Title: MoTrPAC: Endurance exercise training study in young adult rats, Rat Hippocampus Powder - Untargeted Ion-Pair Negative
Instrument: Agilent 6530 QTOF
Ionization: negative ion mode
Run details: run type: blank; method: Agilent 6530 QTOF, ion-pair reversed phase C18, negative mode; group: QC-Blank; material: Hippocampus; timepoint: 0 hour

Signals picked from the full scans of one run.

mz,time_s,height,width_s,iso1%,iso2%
243.899,496,1.4e3,31,-,-
468.960,497,7.4e2,8,-,-
245.896,497,7.1e2,6,-,-
225.927,498,1.0e3,17,-,-
522.968,498,6.4e2,10,-,-
474.972,499,8.0e2,11,-,-
483.959,504,6.9e2,16,-,-
498.984,504,6.6e2,25,-,-
219.976,504,6.5e2,5,-,-
390.001,508,7.6e2,18,-,-
217.004,509,1.4e3,6,-,-
234.975,509,7.1e2,13,-,-
713.966,510,7.1e2,10,-,-
446.052,512,1.1e3,10,-,-
723.156,512,1.0e3,6,-,-
513.992,512,9.6e2,10,-,-
745.139,512,8.4e2,6,-,-
115.921,512,8.4e2,16,-,-
1041.347,512,6.4e2,5,-,-
628.989,512,6.2e2,15,-,-
161.914,513,8.2e2,16,-,-
629.000,513,6.8e2,8,-,-
360.071,514,8.6e2,6,-,-
100.933,514,8.3e2,8,-,-
358.198,515,7.8e2,29,-,-
422.998,517,1.4e3,19,-,-
299.006,517,7.2e2,21,-,-
472.004,518,8.8e2,24,-,-
401.898,519,1.3e3,21,-,-
245.895,522,8.2e2,7,-,-
982.009,524,9.4e2,10,-,-
551.032,525,8.1e2,3,-,-
217.005,527,8.0e2,13,-,-
483.958,530,7.2e2,5,-,-
511.017,530,6.7e2,25,-,-
141.016,532,7.6e2,28,-,-
545.013,534,6.7e2,24,-,-
601.309,537,7.6e2,7,-,-
533.029,540,6.5e2,13,-,-
919.022,540,6.4e2,14,-,-
